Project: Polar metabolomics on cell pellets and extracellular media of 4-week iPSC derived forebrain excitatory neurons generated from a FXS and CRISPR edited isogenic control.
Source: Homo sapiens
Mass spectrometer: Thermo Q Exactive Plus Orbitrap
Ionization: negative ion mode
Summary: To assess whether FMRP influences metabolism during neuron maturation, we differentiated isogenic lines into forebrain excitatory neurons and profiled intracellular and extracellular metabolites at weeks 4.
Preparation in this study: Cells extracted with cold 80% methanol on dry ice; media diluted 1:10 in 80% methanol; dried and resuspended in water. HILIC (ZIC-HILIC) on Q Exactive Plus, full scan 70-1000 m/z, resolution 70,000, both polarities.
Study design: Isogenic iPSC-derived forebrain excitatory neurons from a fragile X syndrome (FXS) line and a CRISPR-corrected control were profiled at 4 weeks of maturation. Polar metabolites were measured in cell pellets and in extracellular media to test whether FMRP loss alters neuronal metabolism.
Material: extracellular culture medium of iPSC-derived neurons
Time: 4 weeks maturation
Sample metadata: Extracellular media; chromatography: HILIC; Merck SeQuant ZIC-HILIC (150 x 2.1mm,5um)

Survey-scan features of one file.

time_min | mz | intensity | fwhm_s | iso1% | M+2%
3.35 | 468.129 | 1.0e6 | 3 | 18 | -
3.39 | 83.024 | 1.1e7 | 6 | - | -
3.39 | 183.066 | 1.4e6 | 16 | - | -
3.51 | 106.040 | 5.3e7 | 13 | - | -
3.51 | 121.051 | 4.0e6 | 14 | - | -
3.51 | 86.023 | 2.3e6 | 14 | - | -
3.51 | 119.060 | 1.0e6 | 26 | - | -
3.54 | 83.024 | 1.4e7 | 11 | - | -
3.54 | 81.044 | 3.3e6 | 26 | - | -
3.54 | 98.023 | 2.0e6 | 26 | - | -
3.54 | 114.018 | 1.9e6 | 26 | - | -
3.54 | 100.039 | 8.5e5 | 26 | - | -
3.54 | 110.043 | 8.3e5 | 26 | - | -
3.59 | 87.044 | 1.2e7 | 11 | 5 | -
3.66 | 106.040 | 7.7e7 | 7 | 6 | 2
3.66 | 107.035 | 3.1e7 | 23 | 4 | -
3.66 | 109.039 | 1.7e7 | 26 | - | -
3.66 | 145.051 | 1.5e7 | 23 | 7 | 3
3.66 | 91.029 | 1.1e7 | 24 | 6 | 2
3.66 | 131.035 | 1.0e7 | 23 | 6 | 21
3.66 | 134.035 | 7.2e6 | 23 | - | -
3.66 | 120.056 | 6.9e6 | 23 | 7 | 4
3.66 | 130.040 | 6.8e6 | 23 | 7 | 9
3.66 | 118.040 | 6.8e6 | 23 | 6 | -
3.66 | 157.051 | 6.6e6 | 23 | 7 | -
3.66 | 148.051 | 6.5e6 | 23 | 8 | -
3.66 | 92.024 | 6.4e6 | 23 | 4 | 11
3.66 | 105.045 | 6.1e6 | 23 | - | -
3.66 | 122.035 | 5.6e6 | 23 | 6 | 4
3.66 | 121.051 | 5.5e6 | 10 | 5 | -
3.66 | 136.051 | 5.5e6 | 23 | 8 | -
3.66 | 133.051 | 5.3e6 | 23 | 6 | 26
3.66 | 82.028 | 5.2e6 | 26 | - | -
3.66 | 159.067 | 4.6e6 | 23 | 8 | -
3.66 | 150.066 | 4.5e6 | 23 | 6 | -
3.66 | 163.062 | 4.5e6 | 23 | 8 | -
3.66 | 186.078 | 4.1e6 | 23 | 9 | -
3.66 | 90.008 | 4.0e6 | 10 | - | -
3.66 | 107.024 | 4.0e6 | 23 | 4 | -
3.66 | 124.050 | 3.9e6 | 23 | - | -
3.66 | 147.067 | 3.8e6 | 23 | 8 | 9
3.66 | 175.062 | 3.6e6 | 23 | 11 | -
3.66 | 82.040 | 3.5e6 | 26 | - | -
3.66 | 99.019 | 3.4e6 | 24 | - | -
3.66 | 110.035 | 3.2e6 | 23 | - | -
3.66 | 93.008 | 3.2e6 | 23 | - | -
3.66 | 162.066 | 3.1e6 | 23 | 6 | 11
3.66 | 144.056 | 3.0e6 | 23 | - | -
3.66 | 198.078 | 2.9e6 | 23 | - | -
3.66 | 172.062 | 2.8e6 | 23 | - | -
3.66 | 189.078 | 2.7e6 | 23 | - | -
3.66 | 187.062 | 2.7e6 | 23 | 8 | -
3.66 | 95.024 | 2.6e6 | 24 | - | -
3.66 | 149.046 | 2.6e6 | 23 | - | -
3.66 | 121.040 | 2.5e6 | 26 | - | -
3.66 | 146.035 | 2.4e6 | 23 | 7 | -
3.66 | 108.019 | 2.4e6 | 24 | - | -
3.66 | 116.024 | 2.3e6 | 23 | - | -
3.66 | 177.077 | 2.3e6 | 24 | - | -
3.66 | 173.046 | 2.3e6 | 23 | - | -
3.66 | 138.066 | 2.2e6 | 26 | - | -
3.66 | 160.051 | 2.2e6 | 23 | - | -
3.66 | 111.055 | 2.2e6 | 26 | 7 | -
3.66 | 137.035 | 2.2e6 | 24 | - | -
3.66 | 173.082 | 2.1e6 | 24 | - | -
3.66 | 125.035 | 2.1e6 | 24 | - | -
3.66 | 213.089 | 2.1e6 | 23 | 11 | 28
3.66 | 86.023 | 2.1e6 | 11 | - | -
3.66 | 202.073 | 2.0e6 | 23 | - | -
3.66 | 119.024 | 2.0e6 | 23 | - | -
3.66 | 108.055 | 1.9e6 | 23 | - | -
3.66 | 96.055 | 1.9e6 | 23 | - | -
3.66 | 117.020 | 1.8e6 | 9 | - | -
3.66 | 158.046 | 1.8e6 | 21 | - | -
3.66 | 161.046 | 1.8e6 | 23 | - | -
3.66 | 184.062 | 1.7e6 | 23 | - | -
3.66 | 111.019 | 1.7e6 | 24 | - | -
3.66 | 225.089 | 1.7e6 | 6 | 10 | 10
3.66 | 134.071 | 1.7e6 | 23 | - | -
3.66 | 123.019 | 1.6e6 | 23 | - | -
3.66 | 190.073 | 1.6e6 | 23 | - | -
3.66 | 201.078 | 1.6e6 | 9 | - | -
3.66 | 94.003 | 1.6e6 | 9 | - | -
3.66 | 216.089 | 1.6e6 | 23 | - | -
3.66 | 120.019 | 1.5e6 | 19 | - | -
3.66 | 214.073 | 1.5e6 | 23 | - | -
3.66 | 185.083 | 1.5e6 | 23 | - | -
3.66 | 97.039 | 1.5e6 | 23 | - | -
3.66 | 164.046 | 1.4e6 | 23 | - | -
3.66 | 200.094 | 1.4e6 | 23 | - | -
3.66 | 138.030 | 1.4e6 | 23 | - | -
3.66 | 152.046 | 1.4e6 | 23 | - | -
3.66 | 150.030 | 1.4e6 | 24 | - | -
3.66 | 174.066 | 1.4e6 | 23 | - | -
3.66 | 161.082 | 1.3e6 | 23 | - | -
3.66 | 212.094 | 1.3e6 | 23 | - | -
3.66 | 76.003 | 1.3e6 | 9 | - | -
3.66 | 196.062 | 1.3e6 | 10 | - | -
3.66 | 156.056 | 1.3e6 | 23 | - | -
3.66 | 155.035 | 1.3e6 | 17 | - | -
